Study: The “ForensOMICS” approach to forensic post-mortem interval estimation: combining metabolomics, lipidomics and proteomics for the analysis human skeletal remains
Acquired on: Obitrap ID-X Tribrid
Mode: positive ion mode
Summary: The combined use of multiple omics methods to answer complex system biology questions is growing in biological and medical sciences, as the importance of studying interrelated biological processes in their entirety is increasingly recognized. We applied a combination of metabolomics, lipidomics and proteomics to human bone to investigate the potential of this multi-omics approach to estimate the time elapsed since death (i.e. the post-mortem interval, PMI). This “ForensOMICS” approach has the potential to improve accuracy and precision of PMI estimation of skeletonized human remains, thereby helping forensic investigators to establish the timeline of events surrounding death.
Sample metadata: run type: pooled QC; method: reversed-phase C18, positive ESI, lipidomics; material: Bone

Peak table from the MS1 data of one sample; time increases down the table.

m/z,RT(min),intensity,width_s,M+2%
484.3818,11.85,5.1e5,5,-
553.7265,11.86,1.4e6,70,-
889.7263,11.86,6.5e5,7,-
927.7429,11.88,2.1e6,4,23
949.8058,11.88,1.3e6,4,-
976.8341,11.88,6.4e5,4,-
727.5286,11.88,6.0e5,46,-
948.8031,11.89,1.3e6,6,-
611.3896,11.89,6.3e5,35,-
483.8801,11.90,1.3e6,17,-
841.6696,11.91,8.5e5,7,-
596.7140,11.91,5.8e5,9,-
888.6144,11.92,7.1e5,12,-
580.9324,11.92,5.0e5,11,-
773.6641,11.92,4.8e5,4,-
732.4641,11.93,7.2e5,4,-
863.7887,11.93,6.7e5,6,-
672.4913,11.93,5.3e5,29,-
948.8597,11.94,6.0e5,4,-
920.8290,11.95,1.2e6,7,34
836.7706,11.95,6.2e5,3,-
862.7858,11.96,9.5e5,6,-
867.6836,11.96,6.3e5,8,-
523.6717,11.96,6.0e5,2,-
866.6010,11.98,1.3e6,9,-
801.0645,11.98,1.0e6,6,-
842.0264,11.98,9.3e5,11,-
1186.8531,11.98,6.2e5,8,-
380.3388,11.99,5.1e5,15,-
508.4585,11.99,5.1e5,30,-
868.6870,12.00,7.9e5,3,-
925.1446,12.00,6.1e5,17,-
798.5021,12.00,5.9e5,5,-
839.8471,12.00,5.8e5,4,-
946.1552,12.01,1.5e6,6,-
823.0769,12.01,9.0e5,10,-
889.8057,12.01,8.1e5,9,-
549.4891,12.01,7.0e5,4,-
906.7009,12.01,6.7e5,11,-
913.8000,12.01,6.0e5,8,-
575.5046,12.02,8.2e5,6,-
919.7010,12.02,8.1e5,7,-
685.5668,12.02,6.1e5,9,-
907.5640,12.02,4.9e5,2,-
872.8522,12.03,1.2e6,4,-
873.8753,12.03,1.1e6,6,-
601.5205,12.03,5.2e5,5,-
642.4476,12.03,5.0e5,4,-
779.0507,12.03,1.2e6,10,-
841.5255,12.03,1.1e6,9,-
881.1174,12.03,1.1e6,11,-
859.1046,12.03,9.1e5,13,-
863.5387,12.03,7.2e5,13,-
612.5064,12.03,6.6e5,8,-
867.1023,12.04,5.3e5,7,-
601.4719,12.04,5.2e5,7,-
526.3967,12.04,4.9e5,27,-
924.6430,12.05,1.3e6,5,-
909.6232,12.05,1.2e6,5,-
945.7134,12.05,9.9e5,6,-
524.4537,12.05,6.5e5,6,-
880.7370,12.05,5.9e5,8,-
845.0902,12.05,5.8e5,12,-
953.6526,12.05,5.2e5,6,-
680.8080,12.06,6.0e5,6,-
775.9878,12.07,1.6e6,4,-
1141.8240,12.07,1.3e6,4,-
709.9492,12.07,1.3e6,8,-
844.5887,12.07,1.2e6,4,-
893.7005,12.07,1.1e6,9,-
915.8211,12.07,9.3e5,9,-
932.6396,12.07,7.6e5,7,-
666.4250,12.07,5.4e5,6,-
628.4654,12.07,5.2e5,9,-
971.7304,12.08,7.0e5,6,-
754.4774,12.08,6.1e5,3,-
910.6254,12.08,5.2e5,4,-
940.8319,12.09,1.1e6,7,-
989.6794,12.09,7.5e5,6,-
732.4630,12.10,7.5e5,15,-
864.0400,12.10,5.9e5,18,-
897.7740,12.11,8.9e5,4,-
896.7709,12.11,8.6e5,4,-
948.8031,12.12,1.1e6,7,-
581.7041,12.12,8.1e5,18,-
493.6522,12.12,6.9e5,18,-
642.1138,12.12,5.7e5,19,-
919.7155,12.14,8.0e5,8,-
625.7302,12.17,5.6e5,16,-
592.4212,12.18,2.2e6,18,-
813.6957,12.18,1.8e6,4,-
550.4204,12.18,1.6e6,15,-
583.0771,12.18,1.3e6,21,-
519.3785,12.18,1.3e6,17,-
782.7247,12.18,1.0e6,6,-
651.7917,12.18,6.9e5,11,-
493.9865,12.18,6.9e5,3,-
478.9764,12.18,6.5e5,3,-
419.3174,12.18,6.3e5,54,-
568.4020,12.19,1.4e6,11,-
864.7922,12.19,1.3e6,7,-
509.7005,12.19,1.3e6,6,-
539.3855,12.19,1.1e6,12,-
627.4382,12.19,1.0e6,2,-
538.0124,12.19,8.4e5,23,-
708.5132,12.19,7.0e5,17,-
569.0704,12.19,6.6e5,11,-
567.6977,12.19,5.7e5,11,-
793.5669,12.19,5.3e5,8,-
727.5280,12.19,5.0e5,16,-
553.0226,12.19,4.9e5,9,-
549.0636,12.20,9.1e5,18,-
504.7033,12.20,6.3e5,7,-
461.3655,12.20,5.3e5,17,-
841.7176,12.22,5.6e5,7,-
651.4574,12.23,1.2e6,52,-
621.7719,12.24,1.7e6,20,-
665.7984,12.24,1.1e6,23,-
582.0391,12.24,1.0e6,2,-
881.7010,12.24,8.5e5,4,-
514.3922,12.24,8.3e5,17,-
596.7144,12.24,6.9e5,6,-
599.8832,12.24,5.7e5,4,-
550.9217,12.24,5.6e5,8,-
661.4892,12.24,4.9e5,11,-
608.0997,12.25,4.9e5,22,-
430.9154,12.25,4.9e5,17,-
491.3758,12.26,2.1e6,18,-
519.0440,12.26,1.5e6,20,-
539.0511,12.26,1.5e6,14,-
523.0027,12.26,1.2e6,16,-
508.3270,12.26,1.1e6,7,-
504.3688,12.26,6.9e5,11,-
538.3471,12.26,6.7e5,7,-
534.3885,12.26,9.8e5,16,-
613.0968,12.26,5.8e5,15,-
537.6780,12.27,1.0e6,16,-
563.7390,12.29,1.2e6,16,-
616.9612,12.29,1.1e6,24,-
978.8488,12.29,1.1e6,8,-
955.7740,12.29,6.2e5,7,-
945.7330,12.29,5.0e5,4,-
912.8025,12.30,1.5e6,7,-
554.0606,12.30,1.3e6,18,-
705.5152,12.30,8.3e5,8,-
940.8331,12.30,6.2e5,7,-
862.6749,12.30,5.3e5,7,-
519.7130,12.32,7.8e5,5,-
524.3759,12.33,1.3e6,6,-
554.3948,12.33,7.8e5,14,-
919.7176,12.33,5.1e5,4,-
627.1036,12.34,1.1e6,12,-
612.7624,12.34,8.8e5,17,-
572.9346,12.34,7.7e5,8,-
695.1498,12.34,6.9e5,3,-
656.4549,12.34,5.6e5,3,-
624.9588,12.36,6.5e5,19,-
469.8643,12.36,5.6e5,5,-
513.8904,12.37,1.7e6,23,-
594.9482,12.37,9.9e5,5,-
749.5413,12.37,7.2e5,21,-
950.7279,12.37,7.1e5,9,-
602.9455,12.37,6.3e5,15,-
695.4837,12.37,5.8e5,22,-
408.3701,12.37,5.0e5,20,-
921.7111,12.40,8.3e5,3,-
895.7139,12.40,7.1e5,5,-
641.7790,12.40,6.3e5,23,-
864.7999,12.40,5.9e5,3,-
745.5884,12.40,5.3e5,22,-
603.5360,12.41,7.3e5,9,-
869.7000,12.41,6.6e5,5,-
925.1450,12.41,6.1e5,4,-
710.4965,12.41,5.3e5,4,-
508.4587,12.41,4.8e5,7,-
1037.7772,12.42,2.3e6,19,-
549.4896,12.42,1.9e6,3,-
575.5050,12.42,1.7e6,7,-
819.5138,12.42,1.4e6,12,-
1170.8601,12.42,1.4e6,2,-
643.9097,12.42,1.4e6,2,-
967.6680,12.42,1.3e6,4,-
954.1516,12.42,1.2e6,3,-
864.0385,12.42,9.5e5,2,-
776.5742,12.42,8.8e5,3,-
1082.8079,12.42,8.6e5,13,-
891.8193,12.42,7.6e5,6,-
885.5516,12.42,6.6e5,5,-
1186.8540,12.42,6.4e5,3,-
1011.6925,12.42,6.2e5,6,-
552.4844,12.42,5.9e5,6,-
658.4780,12.42,5.6e5,11,-
1054.7725,12.42,5.1e5,6,-
953.6485,12.42,5.1e5,3,-
990.1796,12.47,1.1e6,12,-
881.1188,12.47,1.0e6,10,-
905.8273,12.47,2.0e6,10,-
875.8712,12.47,2.0e6,4,-
1053.7710,12.47,1.7e6,10,-
841.5233,12.47,1.4e6,2,-
